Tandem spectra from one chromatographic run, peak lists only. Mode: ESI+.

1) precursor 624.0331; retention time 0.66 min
mass_to_charge = [622.0289, 540.0046, 393.9699, 475.9906, 477.9883, 624.0329, 558.0143, 395.9630, 331.9545, 455.9865, 415.9701, 541.0090, 413.9749, 351.9579, 353.9524, 457.9826, 602.0129, 290.9262]
RelativeIntensity = [100, 19, 6, 6, 6, 5, 4, 3, 3, 3, 3, 3, 2, 2, 2, 2, 2, 2]

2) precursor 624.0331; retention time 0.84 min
mass_to_charge = [622.0280, 540.0038, 393.9699, 477.9875, 558.0168, 624.0305, 475.9912, 413.9753, 455.9871, 541.0072, 289.9423, 125.9916, 415.9681, 269.9353, 457.9873, 351.9588, 353.9551, 478.9829]
RelativeIntensity = [100, 16, 6, 6, 5, 4, 4, 3, 3, 2, 2, 2, 2, 2, 2, 1, 1, 1]

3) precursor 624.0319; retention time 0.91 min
mass_to_charge = [622.0294, 540.0037, 477.9872, 558.0168, 475.9912, 455.9838, 393.9690, 413.9729, 415.9718, 331.9578, 269.9337, 478.9871, 125.9899, 624.0325, 351.9619, 290.9312, 267.9382, 411.9815]
RelativeIntensity = [100, 15, 8, 6, 6, 4, 3, 3, 2, 2, 2, 2, 2, 2, 2, 2, 2, 1]

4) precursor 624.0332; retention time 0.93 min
mass_to_charge = [622.0282, 540.0049, 477.9881, 558.0174, 475.9905, 393.9680, 455.9839, 624.0344, 269.9359, 415.9684, 289.9388, 541.0098, 331.9515, 353.9538, 413.9765, 391.9771, 373.9618, 248.9117]
RelativeIntensity = [100, 15, 7, 6, 6, 4, 4, 4, 3, 3, 2, 2, 2, 2, 2, 2, 1, 1]

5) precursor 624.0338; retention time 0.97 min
mass_to_charge = [622.0294, 540.0058, 477.9883, 558.0137, 475.9903, 393.9699, 331.9532, 413.9747, 455.9864, 541.0080, 624.0314, 351.9572, 287.9455, 478.9911, 411.9796, 415.9702, 269.9385, 333.9474]
RelativeIntensity = [100, 15, 8, 6, 5, 5, 4, 4, 4, 3, 3, 2, 2, 2, 2, 2, 2, 2]

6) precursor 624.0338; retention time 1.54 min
mass_to_charge = [622.0285, 540.0051, 477.9903, 558.0156, 455.9862, 475.9877, 393.9699, 331.9520, 541.0078, 624.0322, 413.9773, 415.9746, 351.9602, 269.9363, 289.9445, 456.9871, 290.9270, 274.9289]
RelativeIntensity = [100, 12, 5, 5, 5, 5, 4, 4, 4, 3, 3, 3, 2, 2, 2, 1, 1, 1]

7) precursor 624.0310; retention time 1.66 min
mass_to_charge = [622.0280, 540.0027, 477.9862, 393.9683, 558.0152, 455.9824, 475.9948, 413.9723, 624.0302, 415.9706, 541.0059, 331.9501, 274.9341, 291.9362, 351.9571, 411.9818, 288.9236, 290.9254]
RelativeIntensity = [100, 17, 7, 6, 6, 4, 4, 4, 3, 3, 3, 2, 2, 2, 2, 1, 1, 1]

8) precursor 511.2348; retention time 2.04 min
mass_to_charge = [511.2355, 163.0372, 349.1803]
RelativeIntensity = [100, 12, 4]

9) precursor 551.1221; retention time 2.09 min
mass_to_charge = [163.0379, 387.0541, 411.0552, 164.0396, 429.0685, 393.0460, 213.0048, 135.0419, 231.0173, 374.0733, 405.0722, 145.0291, 273.0306, 369.0432, 207.1389, 412.0664, 549.0911, 249.0261]
RelativeIntensity = [100, 14, 13, 12, 11, 9, 9, 6, 6, 5, 5, 5, 5, 5, 4, 4, 4, 4]

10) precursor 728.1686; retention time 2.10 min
mass_to_charge = [377.0827, 163.0384, 429.0671, 164.0400, 378.0865, 145.0289, 411.0588, 374.0730, 215.0497, 585.1115, 567.0981, 393.0485, 387.0669, 185.0193, 355.0983, 135.0458, 591.0947, 568.0997]
RelativeIntensity = [100, 77, 10, 10, 9, 8, 7, 6, 5, 5, 4, 4, 4, 4, 4, 3, 3, 3]

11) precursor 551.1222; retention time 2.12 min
mass_to_charge = [163.0377, 411.0580, 145.0268, 429.0704, 393.0516, 164.0415, 405.0717, 213.0060, 135.0445, 273.0269]
RelativeIntensity = [100, 17, 15, 10, 9, 9, 6, 6, 6, 4]

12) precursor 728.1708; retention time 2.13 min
mass_to_charge = [377.0828, 163.0380, 164.0418, 215.0519, 585.1119, 429.0650, 145.0266, 237.0053, 378.0872, 135.0447, 185.0136]
RelativeIntensity = [100, 78, 19, 13, 10, 8, 7, 7, 6, 5, 5]

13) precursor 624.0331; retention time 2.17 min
mass_to_charge = [622.0297, 540.0049, 477.9879, 455.9870, 393.9710, 558.0154, 413.9755, 475.9898, 331.9525, 351.9625, 457.9790, 624.0319, 269.9347, 559.0246, 602.0148, 415.9738, 478.9817, 311.9499]
RelativeIntensity = [100, 14, 5, 4, 4, 4, 3, 3, 3, 3, 3, 2, 2, 2, 2, 2, 2, 2]

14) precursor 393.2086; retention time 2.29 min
mass_to_charge = [393.2086, 149.0231, 163.0390, 120.0844]
RelativeIntensity = [100, 10, 8, 3]

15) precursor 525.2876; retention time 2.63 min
mass_to_charge = [525.2872, 525.2299, 525.1559, 525.3751]
RelativeIntensity = [100, 5, 3, 3]

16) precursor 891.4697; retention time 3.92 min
mass_to_charge = [891.4711, 713.4211, 395.2020, 521.2708, 714.4228, 711.4048, 491.2292, 699.3181, 712.4114, 519.2500, 889.4521, 175.1474, 492.2296, 423.2316, 119.0869, 133.1006, 201.0327, 522.2800]
RelativeIntensity = [100, 42, 19, 16, 16, 13, 12, 12, 12, 11, 8, 8, 6, 5, 5, 5, 5, 5]

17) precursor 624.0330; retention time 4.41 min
mass_to_charge = [622.0284, 540.0034, 558.0161, 475.9940, 415.9702, 393.9719, 477.9861, 455.9882, 331.9544, 413.9745, 624.0349, 541.0125, 352.9401, 125.9902, 289.9396, 457.9843, 290.0006, 291.9381]
RelativeIntensity = [100, 14, 6, 4, 4, 4, 3, 3, 3, 3, 3, 3, 2, 2, 2, 1, 1, 1]

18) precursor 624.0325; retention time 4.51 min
mass_to_charge = [622.0281, 540.0064, 477.9880, 558.0168, 393.9655, 455.9888, 413.9752, 624.0397, 475.9930, 415.9687, 331.9531, 351.9579, 622.1344, 478.9823, 559.0240, 621.9294, 125.9902, 395.9625]
RelativeIntensity = [100, 12, 5, 5, 5, 5, 3, 3, 3, 2, 2, 2, 2, 2, 2, 2, 2, 1]

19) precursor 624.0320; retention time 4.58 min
mass_to_charge = [622.0287, 540.0047, 558.0154, 477.9891, 455.9843, 475.9922, 413.9744, 624.0342, 415.9727, 457.9850, 351.9572, 393.9709, 541.0007, 331.9553, 478.9825, 416.9545, 289.9414, 290.9259]
RelativeIntensity = [100, 16, 6, 4, 4, 3, 3, 3, 3, 3, 3, 2, 2, 2, 2, 1, 1, 1]

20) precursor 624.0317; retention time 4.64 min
mass_to_charge = [622.0287, 540.0036, 477.9897, 455.9872, 475.9937, 558.0179, 413.9752, 393.9674, 624.0322, 289.9415, 415.9735, 351.9587, 331.9554, 206.9693, 329.9543, 274.9324, 457.9836, 541.0098]
RelativeIntensity = [100, 12, 8, 6, 5, 5, 4, 4, 2, 2, 2, 2, 2, 2, 2, 2, 2, 2]

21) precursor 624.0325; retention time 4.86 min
mass_to_charge = [622.0291, 540.0043, 475.9942, 393.9691, 558.0161, 477.9889, 455.9872, 413.9745, 624.0320, 395.9667, 351.9553, 541.0110, 457.9846, 288.9269, 331.9531, 415.9713, 245.9373, 309.9486]
RelativeIntensity = [100, 16, 7, 6, 6, 6, 4, 4, 4, 2, 2, 2, 2, 2, 2, 2, 2, 2]

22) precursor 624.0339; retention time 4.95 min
mass_to_charge = [622.0284, 540.0059, 477.9890, 558.0151, 475.9942, 455.9854, 624.0277, 413.9755, 393.9682, 331.9508, 541.0050, 411.9867, 289.9409, 353.9502, 415.9730, 457.9816, 269.9338, 349.9669]
RelativeIntensity = [100, 14, 6, 6, 4, 4, 4, 3, 3, 3, 3, 2, 2, 2, 2, 2, 2, 2]

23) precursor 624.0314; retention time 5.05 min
mass_to_charge = [622.0290, 540.0045, 477.9861, 558.0183, 393.9710, 455.9876, 331.9532, 415.9681, 624.0322, 413.9741, 475.9890, 541.0092, 269.9383, 478.9832, 391.9748, 290.9234, 353.9547, 457.9852]
RelativeIntensity = [100, 16, 7, 6, 5, 4, 3, 3, 2, 2, 2, 2, 2, 2, 2, 2, 2, 2]

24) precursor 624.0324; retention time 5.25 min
mass_to_charge = [622.0297, 540.0045, 558.0163, 477.9877, 455.9865, 393.9668, 413.9767, 541.0080, 475.9937, 624.0312, 457.9825, 351.9550, 331.9496, 415.9738, 287.9523, 269.9357, 125.9910, 622.2943]
RelativeIntensity = [100, 18, 7, 6, 4, 4, 3, 3, 3, 3, 3, 2, 2, 2, 2, 2, 2, 2]

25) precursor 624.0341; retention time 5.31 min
mass_to_charge = [622.0301, 540.0061, 477.9892, 558.0165, 413.9740, 475.9933, 393.9646, 455.9891, 541.0071, 624.0360, 289.9426, 415.9745, 269.9370, 559.0306, 333.9508, 353.9499, 290.9250, 351.9567]
RelativeIntensity = [100, 13, 8, 6, 5, 4, 3, 3, 3, 3, 3, 2, 2, 2, 2, 2, 2, 2]

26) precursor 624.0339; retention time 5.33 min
mass_to_charge = [622.0298, 540.0055, 477.9870, 475.9888, 558.0152, 393.9673, 415.9688, 624.0354, 289.9399, 413.9781, 331.9546, 351.9651, 455.9883, 541.0054, 353.9634, 269.9418, 354.9435, 391.9757]
RelativeIntensity = [100, 17, 7, 6, 6, 5, 4, 4, 3, 3, 3, 3, 3, 3, 2, 2, 2, 2]

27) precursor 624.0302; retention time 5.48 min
mass_to_charge = [622.0292, 540.0049, 477.9884, 558.0181, 475.9928, 624.0318, 415.9701, 393.9679, 455.9858, 541.0081, 331.9545, 270.9763, 413.9733, 292.9199, 287.9508, 352.9433, 353.9514, 333.9482]
RelativeIntensity = [100, 16, 8, 5, 5, 4, 4, 4, 4, 3, 3, 2, 2, 2, 2, 2, 2, 1]

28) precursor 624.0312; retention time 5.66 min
mass_to_charge = [622.0289, 540.0071, 475.9925, 477.9873, 393.9690, 624.0344, 455.9883, 558.0151, 331.9548, 541.0016, 415.9722, 413.9766, 559.0137, 287.9512, 373.9592, 290.9253, 289.9459, 351.9591]
RelativeIntensity = [100, 16, 7, 6, 6, 4, 4, 4, 4, 3, 3, 3, 2, 2, 2, 2, 2, 2]

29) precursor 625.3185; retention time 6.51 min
mass_to_charge = [622.0296, 623.0332, 540.0065, 541.0078, 477.9890, 415.9730, 209.1171, 475.9924, 371.9708, 251.1271, 478.9904, 457.9846]
RelativeIntensity = [100, 32, 27, 13, 9, 7, 6, 6, 5, 5, 4, 4]

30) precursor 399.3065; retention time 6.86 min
mass_to_charge = [399.3074, 397.2356, 285.1086]
RelativeIntensity = [100, 13, 6]

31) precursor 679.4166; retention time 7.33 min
mass_to_charge = [679.4154, 219.1726]
RelativeIntensity = [100, 5]

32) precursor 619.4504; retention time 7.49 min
mass_to_charge = [540.0062, 477.9857, 475.9953, 558.0153, 455.9833, 393.9721, 331.9545, 351.9562, 353.9532, 541.0106, 413.9707, 373.9639]
RelativeIntensity = [100, 42, 30, 30, 28, 24, 23, 19, 18, 16, 16, 13]

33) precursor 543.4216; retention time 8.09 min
mass_to_charge = [543.4205, 370.2604, 482.3873, 258.1311, 165.0504, 198.0759, 183.0666]
RelativeIntensity = [100, 9, 9, 7, 5, 4, 4]

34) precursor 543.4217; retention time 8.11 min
mass_to_charge = [543.4213, 370.2582, 482.3828, 185.0795, 258.1269, 183.0623, 156.0626, 167.0699, 197.0843, 483.3808]
RelativeIntensity = [100, 17, 12, 11, 11, 9, 8, 8, 7, 5]

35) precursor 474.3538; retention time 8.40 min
mass_to_charge = [474.3542, 362.2269, 363.2333, 155.0691, 153.0552]
RelativeIntensity = [100, 15, 6, 4, 3]

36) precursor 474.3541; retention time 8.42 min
mass_to_charge = [474.3542, 362.2291, 471.3572, 363.2310, 472.3477, 250.1006, 471.3282, 360.2149]
RelativeIntensity = [100, 14, 6, 4, 4, 3, 3, 2]

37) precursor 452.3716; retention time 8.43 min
mass_to_charge = [413.2648, 210.1107, 414.2683, 301.1407, 164.1041, 182.1172, 150.0903, 136.1130, 189.0151, 228.1203, 155.1069, 151.0959, 341.3022, 171.0055, 192.0983]
RelativeIntensity = [100, 32, 27, 26, 17, 14, 13, 11, 8, 8, 7, 7, 6, 5, 4]

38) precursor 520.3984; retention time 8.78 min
mass_to_charge = [250.1421, 520.3976, 278.1393, 191.1057, 296.1488, 408.2744, 232.1324, 251.1458, 409.2764, 297.1544, 190.1210, 208.1305, 149.0952, 237.1102, 209.1197, 407.2455, 192.1092, 279.1405]
RelativeIntensity = [100, 98, 23, 23, 21, 19, 19, 14, 10, 9, 8, 8, 6, 6, 5, 5, 5, 5]

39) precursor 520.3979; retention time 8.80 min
mass_to_charge = [250.1426, 520.3970, 278.1368, 191.1063, 296.1464, 251.1466, 408.2723, 209.1179, 232.1334, 237.1104, 163.1110, 219.1040, 297.1470, 190.1205, 149.0966]
RelativeIntensity = [100, 66, 23, 21, 21, 15, 14, 13, 10, 6, 5, 5, 5, 5, 4]

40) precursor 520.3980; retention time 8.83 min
mass_to_charge = [250.1423, 520.3968, 296.1476, 191.1058, 278.1365, 251.1460, 408.2725, 232.1316, 149.0941, 190.1216, 279.1389, 409.2762, 209.1155, 297.1497, 208.1325, 163.1104, 219.0985, 362.2709]
RelativeIntensity = [100, 60, 24, 21, 20, 20, 15, 15, 10, 10, 7, 6, 6, 5, 3, 3, 3, 3]

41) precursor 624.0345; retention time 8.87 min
mass_to_charge = [622.0286, 540.0041, 477.9884, 558.0164, 624.0281, 413.9788, 393.9698, 541.0076, 371.9659, 455.9875, 475.9933, 331.9514, 290.9253, 395.9644, 415.9749, 168.0020, 373.9611, 288.9323]
RelativeIntensity = [100, 17, 8, 6, 4, 4, 4, 4, 3, 3, 3, 3, 3, 3, 2, 2, 2, 2]

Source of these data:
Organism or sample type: Capsicum annuum
Instrument: maXis
Sample: method: maXis QTOF, C18, positive mode; material: yellow leaf
Dataset: 3D Nightshade MaXis
MassIVE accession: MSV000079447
